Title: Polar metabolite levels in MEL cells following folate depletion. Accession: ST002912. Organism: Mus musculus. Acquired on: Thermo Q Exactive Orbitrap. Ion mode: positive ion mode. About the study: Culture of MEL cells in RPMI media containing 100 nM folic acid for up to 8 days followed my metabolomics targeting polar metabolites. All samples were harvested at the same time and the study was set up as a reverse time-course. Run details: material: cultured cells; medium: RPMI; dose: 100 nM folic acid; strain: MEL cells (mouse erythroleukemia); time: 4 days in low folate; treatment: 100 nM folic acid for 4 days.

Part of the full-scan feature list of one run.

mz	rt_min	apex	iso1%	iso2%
74.096	0.19	1.0e7	-	-
74.096	0.39	7.1e6	-	-
74.097	0.54	5.4e6	-	-
74.096	0.59	6.4e6	-	-
74.096	0.96	4.5e6	-	-
74.096	1.16	4.2e6	-	-
74.096	1.18	3.9e6	-	-
385.273	1.58	3.3e6	24	2
838.557	1.58	3.0e6	44	-
884.542	1.58	2.4e6	68	-
836.542	1.58	2.0e6	46	-
339.289	1.58	1.9e6	24	1
810.529	1.58	1.7e6	54	-
930.425	1.58	1.5e6	59	-
577.518	1.58	1.1e6	-	-
627.533	1.58	1.0e6	35	-
625.518	1.58	8.7e5	41	-
84.507	1.58	7.7e5	-	-
902.393	1.60	2.1e6	45	-
904.589	1.60	1.4e6	59	-
902.574	1.60	1.4e6	60	-
885.366	1.60	1.3e6	-	-
784.512	1.60	1.2e6	37	-
834.529	1.60	1.2e6	75	-
748.523	1.60	9.4e5	-	-
722.508	1.60	8.8e5	-	-
808.512	1.60	8.6e5	59	-
786.524	1.60	8.0e5	51	-
749.528	1.60	7.3e5	-	-
832.584	1.63	1.2e7	52	-
391.284	1.63	1.0e7	31	-
834.598	1.63	8.4e6	49	-
766.536	1.63	7.0e6	50	-
790.536	1.63	2.3e6	50	-
738.506	1.63	2.1e6	44	-
724.526	1.63	2.1e6	-	-
820.619	1.63	1.9e6	51	-
856.582	1.63	1.5e6	60	-
750.538	1.63	1.5e6	50	-
818.604	1.63	1.4e6	57	-
769.554	1.63	1.2e6	-	-
610.183	1.63	1.1e6	51	43
82.955	1.63	1.0e6	-	-
536.165	1.63	9.2e5	50	44
726.541	1.63	9.1e5	70	-
798.598	1.63	8.5e5	-	-
860.614	1.63	8.2e5	-	-
684.202	1.63	7.6e5	53	-
880.585	1.63	7.3e5	68	-
81.170	1.63	6.9e5	-	-
784.583	1.65	3.0e7	48	-
808.583	1.65	2.0e7	51	-
744.589	1.65	1.7e7	47	-
782.568	1.65	1.6e7	50	-
806.568	1.65	1.4e7	47	-
810.598	1.65	9.4e6	50	-
772.583	1.65	8.7e6	44	-
770.603	1.65	8.6e6	44	-
780.552	1.65	8.0e6	54	-
436.341	1.65	7.6e6	27	4
768.588	1.65	6.9e6	49	-
794.602	1.65	5.9e6	58	-
744.553	1.65	5.1e6	45	-
740.521	1.65	4.5e6	46	-
764.520	1.65	4.0e6	46	-
792.588	1.65	3.9e6	48	-
84.285	1.65	3.6e6	-	-
796.618	1.65	3.5e6	49	29
754.536	1.65	3.1e6	55	-
87.399	1.65	3.1e6	-	-
804.552	1.65	2.9e6	55	-
830.568	1.65	2.7e6	55	-
778.537	1.65	2.2e6	61	-
716.557	1.65	1.8e6	54	-
792.551	1.65	1.6e6	46	-
84.396	1.65	1.6e6	-	-
149.023	1.65	1.4e6	-	-
728.521	1.65	1.4e6	60	-
854.568	1.65	1.3e6	64	-
87.175	1.65	1.2e6	-	-
81.393	1.65	1.1e6	-	-
752.520	1.65	1.1e6	51	-
858.597	1.65	9.4e5	43	-
78.503	1.65	9.2e5	-	-
87.398	1.65	8.5e5	-	-
89.842	1.65	8.2e5	-	-
79.841	1.65	7.3e5	-	-
82.731	1.65	7.3e5	-	-
760.583	1.68	1.3e8	46	12
732.553	1.68	1.0e8	43	14
758.568	1.68	7.8e7	48	-
786.599	1.68	7.1e7	47	15
746.605	1.68	3.0e7	44	11
706.537	1.68	2.1e7	40	10
704.521	1.68	1.9e7	44	-
718.573	1.68	1.7e7	46	20
730.537	1.68	1.7e7	47	-
746.568	1.68	1.1e7	45	13
772.619	1.68	1.1e7	52	-
756.552	1.68	1.0e7	48	-
84.509	1.68	5.7e6	-	-
718.537	1.68	5.1e6	44	-
812.613	1.68	4.0e6	47	-
814.630	1.68	3.4e6	43	13
776.579	1.68	3.0e6	42	-
768.550	1.68	2.9e6	-	-
84.620	1.68	2.5e6	-	-
766.572	1.68	2.5e6	56	-
742.573	1.68	2.4e6	55	-
81.506	1.68	1.9e6	-	-
770.566	1.68	1.5e6	44	-
716.521	1.68	1.5e6	50	-
87.511	1.68	1.4e6	-	-
800.614	1.68	1.4e6	67	19
775.638	1.68	1.4e6	-	-
82.955	1.68	1.3e6	-	-
702.505	1.68	1.2e6	66	-
84.283	1.68	9.5e5	-	-
794.566	1.68	9.3e5	66	-
796.582	1.68	8.8e5	35	-
725.530	1.68	8.1e5	-	-
78.279	1.68	7.9e5	-	-
81.170	1.68	7.6e5	-	-
691.545	1.68	7.4e5	-	-
678.505	1.70	9.4e6	45	10
399.250	1.70	8.0e6	-	-
692.557	1.70	4.3e6	44	9
720.550	1.70	1.8e6	38	-
692.521	1.70	1.6e6	57	-
701.557	1.70	1.2e6	-	-
690.507	1.70	1.1e6	-	-
676.489	1.70	1.1e6	39	-
748.547	1.70	7.6e5	-	-
444.308	1.72	2.5e6	27	6
393.285	1.75	3.9e7	21	3
376.259	1.75	7.7e6	28	2
436.399	1.75	5.2e6	26	5
408.368	1.75	4.4e6	28	4
774.633	1.75	2.9e6	-	-
703.573	1.75	2.6e6	41	-
391.341	1.75	1.7e6	-	-
400.253	1.75	1.6e6	21	-
434.383	1.75	1.4e6	-	-
690.541	1.75	1.3e6	-	-
752.556	1.75	1.3e6	-	-
811.666	1.75	1.3e6	46	-
421.317	1.77	2.0e7	26	4
449.348	1.77	4.3e6	25	-
462.415	1.77	1.2e6	36	-
814.686	1.77	8.1e5	-	-
84.507	1.82	1.6e6	-	-
304.175	1.82	1.1e6	19	-
356.243	1.82	8.4e5	21	-
380.337	1.82	8.0e5	25	-
299.161	1.82	1.2e6	-	-
228.149	1.87	8.0e5	-	-
496.339	1.89	1.8e7	27	5
522.355	1.89	8.8e6	28	-
524.371	1.89	4.8e6	31	8
508.376	1.89	2.0e6	25	-
288.289	1.89	1.3e6	17	-
158.154	1.89	1.1e6	-	-
510.392	1.89	9.9e5	-	-
480.308	1.89	8.8e5	-	-
482.325	1.89	7.5e5	-	-
544.339	1.89	7.3e5	38	-
520.338	1.91	7.9e5	41	-
494.324	1.92	2.2e6	29	-
482.360	1.94	4.5e6	-	-
236.149	1.94	1.4e6	-	-
219.122	1.94	1.0e6	-	-
217.107	1.96	1.4e6	-	-
113.060	1.96	1.3e6	-	-
272.131	1.96	1.1e6	-	-
264.180	1.96	1.1e6	11	-
251.185	1.96	8.0e5	-	-
325.248	1.96	7.6e5	-	-
454.292	1.96	7.0e5	-	-
468.308	1.97	1.8e6	24	3
483.364	1.97	1.2e6	-	-
230.211	1.99	8.0e6	14	-
163.133	1.99	7.3e5	-	-
275.269	2.01	3.3e6	15	-
216.196	2.03	1.6e6	20	-
432.280	2.06	1.2e6	15	-
84.509	2.06	1.2e6	-	-
285.180	2.06	9.4e5	-	-
476.306	2.06	7.9e5	-	-
244.190	2.08	7.6e6	15	-
289.248	2.08	7.1e6	15	-
226.180	2.08	4.2e6	14	-
300.289	2.08	1.6e6	22	-
146.117	2.08	7.2e5	-	-
180.102	2.08	7.0e5	-	-
388.254	2.09	1.6e6	17	-
286.164	2.11	3.9e6	14	1
258.133	2.11	1.3e6	14	9
193.143	2.11	7.4e5	-	-
344.227	2.13	1.9e6	15	2
212.164	2.13	8.3e5	-	-
135.101	2.15	1.4e6	-	-
275.232	2.15	8.9e5	18	-
230.175	2.15	8.2e5	-	-
300.201	2.18	3.0e6	13	11
278.196	2.18	1.7e6	10	-
243.099	2.18	9.2e5	-	-
283.175	2.18	7.9e5	15	-
239.148	2.20	6.3e6	10	-
256.175	2.20	3.3e6	9	5
284.196	2.20	2.0e6	15	-
192.159	2.20	1.9e6	-	-
284.206	2.20	1.7e6	13	-
218.084	2.20	1.1e6	-	-
239.139	2.20	9.8e5	17	-
196.097	2.20	8.5e5	-	-
813.683	2.23	1.3e6	-	-
240.180	2.30	2.0e6	-	-
212.149	2.30	9.8e5	-	-
195.123	2.32	1.1e7	8	1
84.509	2.32	7.2e5	-	-
114.091	2.42	1.6e6	9	-
333.334	2.49	7.4e5	14	-
226.084	2.52	1.4e6	-	-
181.026	2.54	1.3e6	6	-
332.331	2.57	2.9e6	-	-
168.123	2.62	3.1e6	-	-
151.096	2.69	1.0e7	7	-
196.154	2.69	1.9e6	-	-
298.096	2.76	2.9e6	11	5
130.086	2.79	2.6e6	-	-
123.055	2.86	2.0e6	-	-
280.175	2.86	1.1e6	-	-
202.180	2.89	1.9e6	12	-
123.055	3.06	2.7e7	7	-
268.175	3.13	1.3e6	11	-
170.092	3.15	2.4e6	8	-
355.063	3.20	2.7e6	19	3
239.175	3.23	1.7e6	16	-
170.081	3.50	3.5e6	-	-
232.154	3.60	1.1e6	-	-
170.081	3.67	2.2e7	9	1
152.071	3.69	1.1e6	9	-
118.123	3.72	1.2e6	-	-
271.074	3.77	1.2e6	-	-
150.112	3.79	1.1e6	-	-
168.065	3.82	2.2e6	11	-
338.341	4.33	1.8e6	-	-
134.027	4.35	2.3e6	5	7
138.034	4.35	1.0e6	-	-
117.085	4.47	5.1e6	-	-
136.062	4.47	7.7e5	-	-
220.118	4.55	1.8e7	10	1
281.099	4.55	2.4e6	-	-
245.095	4.55	1.9e6	-	-
117.085	4.62	1.8e7	-	-
129.105	4.64	1.1e6	-	-
166.072	4.64	7.0e5	-	-
117.085	4.69	1.9e7	-	-
233.163	4.69	1.3e6	8	-
241.154	4.72	3.5e6	-	-
215.139	4.72	1.5e6	12	-
129.105	4.77	4.6e6	-	-
120.081	4.86	6.1e6	9	-
176.113	4.89	3.3e7	-	-
166.086	4.89	2.2e7	9	-
129.105	4.89	7.0e6	-	-
172.106	4.89	2.7e6	-	-
175.110	4.89	2.7e6	-	-
383.399	5.15	1.0e6	-	-
112.051	5.30	1.4e6	-	-
142.063	5.30	1.2e6	-	-
132.102	5.37	1.1e7	-	-
137.046	5.37	1.1e6	6	-
115.123	5.45	1.3e6	-	-
139.119	5.47	1.4e7	-	-
132.102	5.54	2.9e7	7	-
139.119	5.54	1.8e7	-	-
162.076	5.54	3.9e6	-	-
92.110	5.54	1.2e6	-	-
138.116	5.54	8.2e5	-	-
182.165	5.64	8.7e5	-	-
115.123	5.66	1.4e6	-	-
259.103	5.66	1.2e6	10	-
162.076	5.69	1.6e7	-	-
127.061	5.69	1.2e6	-	-
204.123	5.78	1.7e6	-	-
162.076	5.81	2.8e7	-	-
162.076	5.90	4.5e7	-	-
130.050	5.90	2.2e6	6	-
112.051	5.93	7.0e6	4	1
115.123	5.93	1.4e6	-	-
223.094	5.93	1.2e6	11	-
116.071	5.93	1.2e6	-	-
145.049	5.93	1.1e6	-	-
127.061	5.95	9.1e6	4	1
163.079	5.95	2.8e6	11	-
74.096	5.95	1.9e6	-	-
130.050	5.97	2.1e6	-	-
132.102	6.00	2.4e7	7	-
86.096	6.00	5.3e6	-	-
92.110	6.05	9.8e5	-	-
150.058	6.07	1.3e6	-	-
115.123	6.12	1.5e6	-	-
156.072	6.19	4.0e6	-	-
150.058	6.21	5.6e6	-	-
199.180	6.24	1.0e6	-	-
185.165	6.29	1.1e6	11	-
115.123	6.36	1.5e6	-	-
205.097	6.38	3.1e6	12	-
188.071	6.38	1.5e6	11	-
133.032	6.38	8.7e5	-	-
150.058	6.41	1.1e7	-	-
138.049	6.41	2.2e6	-	-
192.050	6.41	1.2e6	-	-
216.134	6.41	1.0e6	-	-
138.049	6.48	2.0e6	-	-
282.119	6.55	9.6e5	14	-
267.155	6.58	5.6e6	11	1
204.087	6.58	5.4e6	8	-
222.097	6.58	4.1e6	8	2
244.079	6.58	1.8e6	9	-
186.076	6.58	1.7e6	9	-
115.123	6.67	1.8e6	7	-
159.149	6.67	1.2e6	-	-
224.113	6.70	3.5e6	8	-
158.165	6.70	8.6e5	-	-
246.094	6.70	7.0e5	12	-
152.057	6.89	3.7e6	6	-
184.181	6.89	1.7e6	-	-
188.176	6.99	1.7e6	-	-
74.096	7.05	2.8e6	-	-
165.051	7.05	1.9e6	10	15
219.097	7.05	8.6e5	9	-
124.024	7.05	7.9e5	-	-
181.028	7.05	7.2e5	-	-
205.118	7.17	2.1e6	9	-
189.087	7.17	1.8e6	-	-
130.050	7.17	1.6e6	-	-
205.082	7.17	1.2e6	-	-
257.186	7.17	9.7e5	14	-
72.081	7.17	7.3e5	-	-
139.050	7.17	7.1e5	-	-
352.123	7.19	2.7e6	13	-
187.108	7.21	2.2e6	9	-
190.107	7.21	1.3e6	9	-
194.048	7.21	8.9e5	-	-
118.086	7.24	9.6e6	5	-
124.100	7.24	6.8e6	-	-
139.123	7.24	2.1e6	-	-
157.134	7.24	1.1e6	11	-
210.196	7.24	8.8e5	-	-
77.091	7.24	8.0e5	-	-
237.108	7.24	6.9e5	-	-
244.094	7.28	8.2e5	-	-
175.071	7.32	8.8e5	-	-
166.072	7.36	1.5e6	-	-
240.109	7.36	1.1e6	-	-
122.084	7.40	5.0e7	-	-
74.096	7.40	2.0e6	-	-
117.068	7.40	1.4e6	-	-
231.134	7.40	1.3e6	10	-
337.160	7.40	9.1e5	22	-
116.066	7.44	2.6e6	-	-
75.076	7.44	1.1e6	-	-
116.037	7.44	1.0e6	-	-
116.076	7.44	9.7e5	-	-
116.064	7.44	8.8e5	-	-
116.071	7.47	3.9e8	6	1
70.065	7.47	7.8e6	6	-
241.154	7.47	4.7e6	16	-
121.081	7.47	1.7e6	-	-
152.047	7.47	1.1e6	-	-
217.118	7.47	7.2e5	-	-
122.084	7.51	5.3e7	-	-
111.092	7.51	1.1e6	-	-
116.105	7.51	7.8e5	-	-
189.123	7.51	6.9e5	-	-
130.159	7.55	7.5e5	-	-
144.982	7.59	8.6e5	-	-
116.077	7.59	8.2e5	-	-
113.107	7.63	2.2e6	-	-
182.081	7.66	2.4e7	10	1
192.108	7.66	1.4e7	-	-
122.081	7.66	5.2e6	5	-
165.055	7.66	3.6e6	10	-
136.076	7.66	2.2e6	10	-
174.085	7.66	1.5e6	-	-
145.100	7.66	1.3e6	-	-
229.154	7.66	1.2e6	13	-
188.101	7.66	9.4e5	-	-
191.105	7.66	8.7e5	-	-
123.044	7.66	7.5e5	-	-
104.071	7.66	7.0e5	-	-
206.102	7.70	3.1e6	10	-
146.081	7.74	9.1e5	-	-
162.112	7.82	4.9e6	-	-
810.132	7.93	1.5e6	30	10
264.107	8.05	3.4e6	11	1
252.108	8.05	7.3e5	10	-
173.092	8.20	3.6e6	7	-
